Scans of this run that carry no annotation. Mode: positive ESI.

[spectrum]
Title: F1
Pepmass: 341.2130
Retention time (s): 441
  143.0847; 5
  165.0453; 3
  187.1166; 4
  240.2289; 3
  241.0830; 4
  253.1508; 3
  301.1409; 3
  325.2120; 4
  339.1913; 5
  341.2095; 100

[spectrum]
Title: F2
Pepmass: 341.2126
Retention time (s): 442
  91.0550; 3
  105.0698; 2
  107.0884; 2
  131.0839; 2
  166.0835; 3
  187.0954; 3
  209.0626; 2
  213.0567; 3
  275.2041; 3
  323.2845; 2
  325.2097; 3
  330.0031; 3
  339.1811; 2
  341.2101; 100

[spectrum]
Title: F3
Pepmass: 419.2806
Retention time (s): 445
  105.0621; 8
  111.0842; 8
  127.0428; 7
  152.0623; 7
  300.1318; 7
  319.2234; 6
  321.2409; 9
  335.1800; 5
  375.1883; 8
  417.2531; 24
  417.2999; 16
  419.2759; 100

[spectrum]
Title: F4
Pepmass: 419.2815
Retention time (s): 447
  106.0837; 7
  140.9887; 6
  142.0581; 9
  293.1341; 8
  302.0400; 6
  319.2359; 6
  320.2260; 9
  321.2295; 8
  325.1644; 7
  331.7133; 7
  345.2265; 6
  417.2527; 11
  417.2960; 14
  419.2758; 100

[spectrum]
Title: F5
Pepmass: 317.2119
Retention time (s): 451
  117.0710; 7
  119.0883; 7
  121.1065; 7
  129.0718; 8
  133.1052; 6
  145.1057; 6
  147.1167; 6
  161.0940; 6
  173.1332; 7
  219.1755; 6
  219.7722; 9
  299.1546; 7
  315.1963; 12
  317.2090; 100

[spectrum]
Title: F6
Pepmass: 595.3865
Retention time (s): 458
  122.0591; 4
  241.0982; 5
  243.1149; 4
  301.1444; 4
  315.1829; 4
  319.2232; 21
  320.2308; 10
  509.2675; 5
  571.7202; 5
  595.3788; 100

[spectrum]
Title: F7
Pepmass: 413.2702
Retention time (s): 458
  121.0671; 8
  133.0818; 6
  165.0923; 7
  174.0735; 9
  210.1470; 10
  271.1533; 100
  272.1530; 25
  311.0443; 8
  362.1291; 9
  397.2963; 35
  398.2956; 9
  404.2041; 8
  411.1087; 8
  413.2665; 39

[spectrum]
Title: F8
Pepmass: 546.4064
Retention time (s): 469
  133.0882; 32
  147.0771; 19
  163.1120; 16
  247.2065; 40
  291.2301; 24
  335.2603; 22
  403.2346; 27
  423.7605; 16
  458.1495; 17
  529.3724; 69
  530.3735; 30
  531.3819; 17
  544.4269; 20
  546.3991; 100

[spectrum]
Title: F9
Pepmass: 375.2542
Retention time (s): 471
  119.0839; 9
  218.1066; 8
  236.1129; 8
  353.1992; 6
  358.3088; 10
  371.2086; 11
  373.1961; 10
  375.2505; 100

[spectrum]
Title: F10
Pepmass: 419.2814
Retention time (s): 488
  105.0660; 3
  121.1028; 3
  154.9456; 5
  159.0848; 7
  175.1488; 4
  194.0854; 4
  220.0908; 4
  293.1296; 6
  294.1268; 3
  321.2395; 3
  329.1915; 3
  349.1686; 4
  419.2765; 100

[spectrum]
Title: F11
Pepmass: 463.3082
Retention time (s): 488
  219.1012; 4
  251.1324; 6
  341.1876; 8
  365.0957; 6
  412.2726; 6
  443.3249; 4
  452.8058; 6
  460.2720; 4
  463.3027; 100

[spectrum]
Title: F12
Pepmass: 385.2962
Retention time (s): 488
  127.0341; 8
  299.1643; 5
  319.1860; 8
  324.3247; 6
  345.1524; 6
  383.2106; 7
  383.2835; 15
  385.2915; 100

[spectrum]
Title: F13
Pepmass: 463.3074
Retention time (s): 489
  127.0336; 7
  187.9968; 6
  199.0850; 7
  337.1629; 5
  339.2214; 10
  443.2083; 7
  450.3714; 6
  460.2567; 6
  461.2702; 4
  461.3461; 5
  463.3021; 100

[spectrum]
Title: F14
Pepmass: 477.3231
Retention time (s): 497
  115.9490; 9
  193.0512; 7
  211.1468; 7
  326.1837; 11
  337.1635; 7
  377.1895; 10
  462.3523; 6
  475.2975; 13
  477.3175; 100

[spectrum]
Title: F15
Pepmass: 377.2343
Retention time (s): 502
  147.0885; 85
  331.2080; 59
  345.6761; 84
  370.8290; 100
  375.2365; 66
  375.3242; 59

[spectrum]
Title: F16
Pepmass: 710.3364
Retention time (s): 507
  164.0668; 3
  173.0441; 4
  183.0773; 3
  261.0959; 5
  262.0973; 5
  266.7152; 3
  318.1379; 3
  413.2666; 4
  499.2731; 3
  591.2908; 7
  706.4032; 4
  707.4130; 4
  708.4117; 4
  710.3284; 100

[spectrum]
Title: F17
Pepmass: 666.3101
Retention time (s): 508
  115.0357; 3
  173.0458; 4
  186.0504; 3
  217.0725; 3
  261.0956; 4
  274.0986; 4
  290.1035; 4
  334.1301; 4
  369.2398; 3
  378.1601; 3
  529.2564; 5
  547.2659; 5
  548.2762; 3
  666.3051; 100

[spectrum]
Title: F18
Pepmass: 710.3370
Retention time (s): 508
  140.1071; 4
  154.0803; 3
  164.0724; 5
  217.0743; 4
  230.0746; 4
  246.0806; 3
  275.1049; 4
  369.2418; 3
  413.2675; 5
  414.2693; 3
  570.3213; 4
  696.6854; 3
  707.4012; 4
  710.3301; 100

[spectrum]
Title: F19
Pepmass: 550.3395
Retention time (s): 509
  173.1279; 4
  199.0247; 5
  223.2058; 6
  285.1304; 9
  315.1696; 6
  333.1880; 5
  359.1089; 7
  390.6504; 6
  413.2847; 5
  414.2820; 5
  431.2981; 15
  432.2995; 7
  548.3177; 11
  550.3335; 100

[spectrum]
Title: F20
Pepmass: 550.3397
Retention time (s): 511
  93.0701; 8
  145.0995; 6
  183.0856; 7
  249.1103; 6
  262.0107; 8
  290.2122; 10
  325.2155; 7
  361.1431; 8
  413.2833; 13
  431.2917; 17
  432.3007; 8
  499.3651; 8
  550.3344; 100

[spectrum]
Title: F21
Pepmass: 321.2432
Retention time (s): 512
  92.0501; 7
  161.0978; 7
  172.9657; 9
  182.1233; 8
  211.0624; 8
  244.8124; 8
  277.2238; 5
  280.0318; 7
  319.2266; 13
  321.2397; 100

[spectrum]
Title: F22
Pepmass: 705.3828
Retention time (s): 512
  91.0549; 20
  164.0707; 100
  183.0783; 22
  209.0973; 20
  215.0801; 16
  217.0710; 14
  275.1102; 18
  331.1715; 21
  569.3076; 57
  570.3171; 24
  573.2868; 13
  591.2976; 17
  688.3488; 18
  689.3489; 18

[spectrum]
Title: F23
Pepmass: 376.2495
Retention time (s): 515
  142.0811; 5
  157.1033; 12
  307.1706; 5
  317.2229; 3
  328.6673; 5
  374.2294; 7
  376.2465; 100

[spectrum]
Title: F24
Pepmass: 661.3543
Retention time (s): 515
  105.0703; 15
  164.0703; 94
  209.0960; 23
  261.0965; 14
  263.9196; 12
  287.1418; 18
  288.1489; 17
  376.2409; 18
  525.2816; 100
  526.2892; 53
  547.2679; 30
  644.3225; 75
  645.3239; 40
  661.3458; 44

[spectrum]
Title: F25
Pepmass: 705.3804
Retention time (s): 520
  105.0697; 7
  164.0710; 100
  183.0818; 38
  195.0799; 11
  209.0960; 10
  230.0785; 11
  261.0938; 8
  569.3101; 21
  570.3137; 7
  573.2827; 7
  591.2906; 12
  688.3491; 22
  689.3463; 10
  705.3753; 30

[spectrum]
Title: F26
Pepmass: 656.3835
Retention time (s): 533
  141.1156; 6
  172.1243; 6
  277.1766; 7
  305.0999; 7
  311.1229; 6
  361.2303; 11
  377.2251; 9
  388.2473; 9
  413.1458; 7
  429.7292; 7
  629.3649; 6
  653.4299; 7
  654.7622; 6
  656.3741; 100

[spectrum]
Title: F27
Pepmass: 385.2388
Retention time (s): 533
  96.0422; 18
  121.0989; 29
  134.0972; 21
  148.1098; 34
  149.0975; 38
  166.1209; 22
  176.1076; 44
  194.1170; 100
  212.1270; 44
  248.0353; 29
  254.1400; 38
  276.1148; 20
  365.3197; 22
  383.3293; 31

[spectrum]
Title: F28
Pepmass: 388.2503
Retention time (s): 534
  121.1021; 5
  140.1061; 4
  148.1109; 5
  149.0228; 21
  149.0941; 5
  158.0987; 4
  176.1038; 4
  194.1168; 7
  216.0975; 5
  276.1230; 7
  341.1795; 4
  385.2271; 6
  386.2983; 5
  388.2454; 100

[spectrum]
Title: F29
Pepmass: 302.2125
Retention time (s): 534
  105.0661; 48
  107.0908; 47
  119.0830; 100
  147.0819; 66
  161.0961; 57
  161.1333; 72
  163.1106; 52
  243.1749; 48
  243.2068; 62
  257.1876; 63
  261.1855; 61
  265.2586; 58
  267.2098; 67
  284.2773; 57

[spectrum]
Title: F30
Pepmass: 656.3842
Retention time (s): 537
  217.0707; 3
  231.0838; 1
  290.1043; 2
  343.2275; 4
  344.2333; 2
  406.2072; 2
  519.3292; 2
  537.3323; 2
  538.3588; 2
  545.2657; 2
  555.3054; 1
  653.4406; 2
  654.4108; 2
  656.3782; 100

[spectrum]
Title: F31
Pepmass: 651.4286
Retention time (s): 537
  95.0878; 10
  120.0378; 10
  140.1070; 10
  161.0915; 11
  164.0696; 89
  233.1909; 11
  343.2201; 21
  374.2078; 10
  515.3547; 27
  537.3364; 16
  634.3964; 36
  635.3992; 11
  649.4124; 22
  651.4221; 100

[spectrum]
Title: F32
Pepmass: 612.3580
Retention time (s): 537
  158.1257; 8
  177.1286; 9
  231.0821; 8
  274.1079; 6
  279.1308; 8
  319.2194; 8
  334.1625; 7
  348.2219; 8
  397.7461; 10
  475.3182; 10
  557.2493; 8
  609.3763; 8
  610.3768; 8
  612.3517; 100

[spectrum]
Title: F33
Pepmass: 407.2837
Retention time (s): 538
  113.1334; 6
  149.0231; 100
  150.0281; 17
  151.0289; 6
  153.0576; 7
  167.0355; 12
  168.0382; 10
  199.1441; 7
  218.1157; 7
  241.2133; 7
  255.2327; 6
  279.1630; 8
  303.1840; 9
  347.2539; 7

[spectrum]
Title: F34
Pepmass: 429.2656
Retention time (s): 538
  158.0574; 6
  171.0013; 5
  211.1608; 7
  317.1360; 4
  413.3107; 5
  415.2451; 5
  427.2563; 5
  427.2963; 17
  427.3629; 7
  429.2615; 100

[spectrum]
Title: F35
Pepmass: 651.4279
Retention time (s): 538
  121.0628; 13
  140.1068; 32
  164.0707; 75
  164.0954; 14
  165.0910; 27
  233.1873; 21
  273.1870; 14
  277.2152; 14
  515.3567; 44
  634.3975; 55
  635.3934; 22
  638.1832; 15
  649.4176; 13
  651.4210; 100

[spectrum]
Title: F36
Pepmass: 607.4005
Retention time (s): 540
  120.0428; 36
  121.0634; 28
  164.0716; 100
  233.1859; 30
  278.2217; 37
  471.3324; 42
  472.3318; 26
  489.3268; 29
  493.3113; 62
  590.3652; 46
  591.3665; 30
  604.3726; 32
  605.4436; 25
  607.3944; 64

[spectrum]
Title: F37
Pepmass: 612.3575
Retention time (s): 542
  164.0744; 1
  173.0473; 2
  217.0715; 1
  231.0886; 1
  261.0966; 2
  267.1637; 1
  274.1042; 2
  290.1010; 2
  378.1500; 1
  475.3016; 3
  493.3123; 6
  494.3152; 2
  500.2274; 1
  612.3519; 100

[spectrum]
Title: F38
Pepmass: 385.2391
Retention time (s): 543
  122.0493; 8
  169.0154; 8
  285.1772; 5
  286.6837; 8
  303.1736; 14
  323.7177; 7
  327.3114; 6
  343.1866; 22
  344.1983; 8
  383.2712; 12
  385.2347; 100

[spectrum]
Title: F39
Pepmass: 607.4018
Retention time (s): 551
  121.0655; 15
  133.0862; 8
  164.0707; 100
  165.0743; 9
  165.0923; 14
  233.1893; 24
  277.2163; 15
  359.2034; 12
  471.3321; 29
  472.3383; 10
  475.2999; 9
  493.3135; 11
  590.3698; 36
  591.3690; 15

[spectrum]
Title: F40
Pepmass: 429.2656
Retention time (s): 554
  114.0488; 6
  122.0756; 6
  124.0745; 6
  124.1255; 6
  144.0865; 6
  171.0053; 7
  171.0796; 6
  189.0129; 15
  311.1871; 6
  315.1188; 9
  318.1378; 8
  329.1955; 10
  427.2437; 46
  429.2607; 100

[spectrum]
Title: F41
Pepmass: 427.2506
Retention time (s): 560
  111.1116; 2
  131.0879; 2
  145.9691; 2
  149.0270; 4
  167.1033; 5
  168.1075; 2
  189.0162; 6
  249.0783; 2
  301.1399; 4
  315.0562; 2
  315.1201; 4
  317.1353; 2
  367.1843; 2
  427.2455; 100

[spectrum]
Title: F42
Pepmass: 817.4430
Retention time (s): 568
  205.1519; 6
  345.1747; 8
  427.2385; 11
  429.2654; 21
  430.2614; 8
  561.2527; 6
  697.3863; 12
  703.3840; 6
  757.4127; 62
  758.4175; 21
  759.4207; 6
  802.5579; 7
  815.3375; 7
  817.4372; 100

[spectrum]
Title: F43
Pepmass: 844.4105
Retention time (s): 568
  190.0914; 5
  271.1496; 8
  290.0963; 4
  318.1487; 5
  362.1588; 4
  406.2067; 5
  407.2616; 5
  411.1978; 4
  420.3040; 6
  450.2016; 6
  840.4691; 7
  841.4498; 7
  841.5511; 4
  844.4030; 100

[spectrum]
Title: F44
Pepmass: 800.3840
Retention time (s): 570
  246.0752; 4
  261.0980; 6
  406.1820; 8
  414.2715; 5
  421.2620; 7
  422.1799; 8
  427.2403; 4
  429.2579; 7
  517.2443; 4
  612.3450; 7
  681.3329; 6
  798.1580; 5
  798.4705; 5
  800.3787; 100

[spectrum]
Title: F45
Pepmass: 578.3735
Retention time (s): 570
  266.1429; 6
  273.2348; 7
  301.1467; 5
  307.1920; 7
  316.1852; 5
  367.2109; 5
  422.7176; 7
  459.3294; 5
  460.3264; 5
  540.4078; 10
  544.4320; 9
  558.4194; 9
  563.5014; 9
  578.3674; 100

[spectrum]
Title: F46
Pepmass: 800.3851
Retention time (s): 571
  173.0445; 2
  230.0769; 3
  231.0889; 4
  246.0770; 3
  257.1354; 3
  261.0978; 4
  274.1097; 3
  275.1132; 3
  318.1306; 4
  334.1221; 2
  378.1587; 3
  413.2586; 4
  682.3432; 3
  800.3756; 100

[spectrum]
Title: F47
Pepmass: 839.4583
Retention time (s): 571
  133.0803; 28
  164.0710; 96
  181.1032; 20
  195.0811; 33
  257.1114; 20
  273.1282; 40
  274.1425; 20
  442.1033; 20
  459.2993; 26
  507.7432; 20
  703.3847; 19
  704.3814; 34
  822.4294; 21
  839.4548; 100

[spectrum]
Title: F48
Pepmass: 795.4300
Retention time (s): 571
  164.0716; 100
  187.0616; 28
  196.1242; 31
  197.0919; 24
  217.0674; 30
  285.1313; 32
  343.1629; 25
  350.1725; 23
  393.3116; 23
  659.3540; 67
  663.3289; 27
  778.3877; 28
  793.5204; 27
  795.4238; 100

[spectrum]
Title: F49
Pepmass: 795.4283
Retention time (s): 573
  105.0660; 19
  155.0713; 22
  164.0698; 100
  181.1006; 24
  230.0774; 33
  273.1239; 24
  274.1351; 29
  318.1316; 27
  421.2461; 19
  427.2449; 25
  659.3597; 40
  660.3622; 33
  778.3918; 75
  779.3983; 40

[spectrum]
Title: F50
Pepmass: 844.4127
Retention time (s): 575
  164.0700; 3
  173.0474; 2
  217.0715; 2
  230.0865; 2
  231.0849; 3
  261.0968; 3
  271.1500; 2
  273.1273; 2
  274.1088; 3
  275.1134; 3
  290.0986; 3
  362.1551; 2
  451.2128; 2
  844.4042; 100

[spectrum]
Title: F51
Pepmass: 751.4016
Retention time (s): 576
  140.1043; 71
  149.0984; 28
  164.0718; 100
  181.0969; 43
  285.1302; 30
  322.2025; 27
  429.2601; 36
  615.3199; 46
  615.3723; 49
  703.4765; 35
  734.3610; 64
  735.3824; 30
  749.3083; 27
  751.3922; 77

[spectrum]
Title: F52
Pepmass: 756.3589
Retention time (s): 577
  164.0710; 2
  187.0634; 2
  217.0703; 5
  230.0806; 2
  231.0893; 4
  261.0975; 5
  290.1032; 2
  355.1694; 3
  362.1560; 5
  637.3124; 5
  638.3149; 2
  753.5192; 3
  754.5546; 2
  756.3504; 100

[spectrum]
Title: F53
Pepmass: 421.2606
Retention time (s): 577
  127.1114; 3
  149.0251; 7
  153.0552; 13
  154.0555; 4
  227.1234; 4
  334.2104; 5
  337.1984; 5
  381.2028; 5
  419.2705; 5
  421.2575; 100

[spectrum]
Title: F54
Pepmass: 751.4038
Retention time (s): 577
  157.1016; 31
  164.0712; 100
  183.0799; 33
  377.1924; 35
  378.1607; 30
  427.2442; 35
  428.2529; 35
  615.3338; 32
  616.3760; 31
  619.3088; 37
  734.3652; 54
  749.4769; 45
  749.5305; 45
  751.4014; 100

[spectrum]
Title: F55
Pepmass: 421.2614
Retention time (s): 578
  125.0624; 3
  127.1090; 6
  149.0226; 6
  153.0548; 11
  154.0637; 2
  171.0685; 3
  184.1333; 3
  272.1204; 3
  309.1297; 2
  331.2930; 4
  365.3150; 4
  419.2678; 7
  421.2560; 100

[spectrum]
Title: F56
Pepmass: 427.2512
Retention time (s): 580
  189.0123; 17
  190.0251; 10
  301.1357; 25
  345.2280; 15
  425.2847; 100

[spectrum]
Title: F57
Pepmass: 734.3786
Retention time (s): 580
  105.0680; 19
  133.0967; 17
  144.1015; 33
  164.0706; 76
  165.0717; 30
  193.0995; 22
  271.1093; 21
  273.1226; 18
  358.2034; 16
  529.3701; 17
  535.2906; 100
  536.2893; 19
  615.3212; 38
  616.3353; 31

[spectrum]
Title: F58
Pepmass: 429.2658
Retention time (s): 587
  135.1183; 11
  199.1489; 8
  214.0283; 13
  257.2234; 12
  301.1388; 11
  315.1230; 13
  316.1294; 9
  317.1391; 9
  334.7886; 12
  427.2456; 100

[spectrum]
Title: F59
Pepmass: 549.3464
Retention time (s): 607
  151.0709; 9
  155.1064; 9
  276.1600; 8
  304.0555; 9
  313.2111; 11
  314.2025; 14
  331.2214; 19
  377.1917; 17
  378.2022; 11
  489.3192; 14
  546.3725; 12
  546.4157; 22
  547.3765; 11
  549.3387; 100

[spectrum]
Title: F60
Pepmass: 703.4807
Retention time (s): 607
  123.0776; 5
  221.1167; 5
  231.1155; 5
  250.1309; 6
  313.1423; 10
  335.2207; 17
  391.2498; 11
  416.3054; 5
  669.0227; 6
  700.4602; 8
  701.3925; 7
  701.4567; 10
  701.5895; 5
  703.4724; 100

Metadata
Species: Cyanobacteria
Mass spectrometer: maXis
Preparation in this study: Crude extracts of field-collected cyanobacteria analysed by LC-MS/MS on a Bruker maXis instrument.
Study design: A crude extract library of field-collected marine cyanobacteria from Panama and the Red Sea, profiled by LC-MS/MS for natural product discovery. Each run is a different field collection, with no designed comparison between groups.
Material: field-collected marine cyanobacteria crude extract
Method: maXis LC-MS/MS
Title: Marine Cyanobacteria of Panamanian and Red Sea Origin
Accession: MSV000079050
